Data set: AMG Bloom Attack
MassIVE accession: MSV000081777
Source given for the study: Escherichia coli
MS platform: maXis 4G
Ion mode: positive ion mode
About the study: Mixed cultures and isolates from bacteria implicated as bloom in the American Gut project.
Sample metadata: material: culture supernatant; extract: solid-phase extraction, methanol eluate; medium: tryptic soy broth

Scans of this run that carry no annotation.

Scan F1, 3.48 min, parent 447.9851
(118.015, 9.4%), (130.006, 11.9%), (145.992, 33.9%), (147.011, 10.3%), (168.006, 20.6%), (168.996, 10.3%), (173.011, 10.1%), (183.009, 10.5%), (187.985, 100.0%), (188.988, 11.4%), (189.041, 10.8%), (222.761, 11.2%), (243.004, 10.5%), (306.999, 13.9%), (316.974, 13.0%), (419.997, 14.4%), (421.010, 23.5%), (447.983, 29.8%)

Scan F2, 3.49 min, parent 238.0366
(82.036, 10.7%), (94.012, 12.2%), (108.965, 11.2%), (119.034, 11.2%), (120.024, 23.4%), (133.024, 11.7%), (137.009, 11.7%), (137.033, 13.7%), (172.021, 13.7%), (178.004, 12.2%), (178.044, 65.9%), (188.980, 14.6%), (190.001, 11.2%), (205.841, 11.7%), (212.907, 13.7%), (213.904, 11.7%), (213.975, 11.2%), (238.037, 100.0%)

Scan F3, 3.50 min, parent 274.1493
(74.942, 1.4%), (88.034, 5.6%), (106.035, 2.4%), (117.012, 1.5%), (120.010, 2.4%), (120.031, 2.6%), (129.979, 2.6%), (132.967, 1.5%), (149.993, 2.6%), (177.983, 1.6%), (186.996, 1.7%), (191.031, 1.9%), (228.035, 13.9%), (229.041, 1.8%), (231.997, 1.7%), (256.152, 2.9%), (272.295, 1.7%), (274.152, 100.0%)

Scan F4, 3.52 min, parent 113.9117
(89.980, 14.0%), (90.906, 100.0%), (95.968, 21.1%), (98.961, 15.8%), (99.967, 26.3%), (113.910, 30.4%)

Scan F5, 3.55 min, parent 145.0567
(75.014, 8.1%), (83.011, 30.2%), (84.041, 6.6%), (84.924, 11.4%), (87.006, 12.7%), (88.998, 8.6%), (89.020, 55.1%), (98.999, 6.3%), (101.007, 8.6%), (101.053, 5.6%), (103.026, 39.1%), (107.025, 5.3%), (115.979, 7.4%), (121.907, 12.2%), (125.039, 8.1%), (127.014, 9.1%), (130.978, 7.4%), (145.055, 100.0%)

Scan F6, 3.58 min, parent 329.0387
(86.058, 3.4%), (88.062, 3.1%), (93.985, 3.0%), (116.017, 3.3%), (120.025, 5.7%), (148.008, 73.1%), (149.015, 4.3%), (185.077, 5.5%), (208.003, 68.8%), (209.006, 5.2%), (244.020, 9.3%), (245.019, 4.7%), (304.914, 3.2%), (306.928, 3.1%), (329.037, 100.0%)

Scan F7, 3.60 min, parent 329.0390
(86.053, 13.8%), (93.987, 12.1%), (128.048, 28.9%), (139.064, 10.5%), (148.007, 85.6%), (151.037, 10.5%), (162.971, 10.2%), (194.974, 11.8%), (196.981, 12.1%), (200.053, 12.5%), (208.004, 94.8%), (209.014, 10.5%), (215.024, 12.8%), (244.020, 13.4%), (244.967, 15.7%), (280.976, 11.1%), (304.905, 11.5%), (329.041, 100.0%)

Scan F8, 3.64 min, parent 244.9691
(86.056, 2.5%), (91.016, 1.7%), (98.016, 3.6%), (115.001, 2.0%), (120.026, 7.1%), (124.036, 2.0%), (125.006, 2.3%), (143.930, 1.8%), (173.910, 2.3%), (181.004, 2.0%), (186.008, 1.7%), (193.008, 2.2%), (212.004, 2.2%), (217.031, 3.6%), (221.903, 2.8%), (233.992, 2.4%), (236.980, 2.1%), (244.969, 100.0%)

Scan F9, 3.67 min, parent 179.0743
(91.015, 1.5%), (96.030, 1.2%), (102.900, 1.3%), (121.025, 3.2%), (122.029, 9.3%), (123.037, 28.3%), (124.038, 1.8%), (135.033, 1.2%), (139.993, 1.5%), (144.976, 1.5%), (149.958, 5.4%), (156.014, 1.9%), (168.929, 1.4%), (176.973, 1.7%), (179.074, 100.0%)

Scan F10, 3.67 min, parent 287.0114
(95.024, 14.9%), (110.022, 61.9%), (129.993, 12.0%), (143.011, 10.8%), (155.942, 11.6%), (176.032, 11.2%), (179.061, 14.9%), (181.927, 10.4%), (205.979, 11.2%), (216.995, 10.4%), (223.057, 23.7%), (229.025, 11.2%), (244.977, 21.7%), (245.965, 19.3%), (246.869, 15.3%), (251.038, 14.1%), (259.008, 12.9%), (287.011, 100.0%)

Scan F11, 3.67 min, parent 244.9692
(97.023, 8.4%), (98.015, 17.2%), (120.028, 20.4%), (121.029, 9.6%), (124.021, 13.6%), (131.027, 8.4%), (145.888, 8.0%), (153.998, 10.4%), (155.004, 12.0%), (195.978, 8.8%), (201.948, 8.8%), (202.941, 14.8%), (205.008, 14.4%), (220.940, 12.0%), (228.006, 11.2%), (229.011, 8.8%), (235.018, 10.0%), (244.969, 100.0%)

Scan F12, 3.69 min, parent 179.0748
(122.032, 1.6%), (122.986, 0.6%), (123.036, 13.9%), (124.037, 0.8%), (131.912, 0.8%), (144.008, 0.6%), (148.953, 1.0%), (149.959, 4.9%), (150.942, 0.7%), (151.020, 0.7%), (151.058, 0.7%), (153.072, 0.7%), (153.999, 1.9%), (160.018, 0.6%), (167.961, 0.8%), (176.977, 1.2%), (177.000, 1.7%), (179.075, 100.0%)
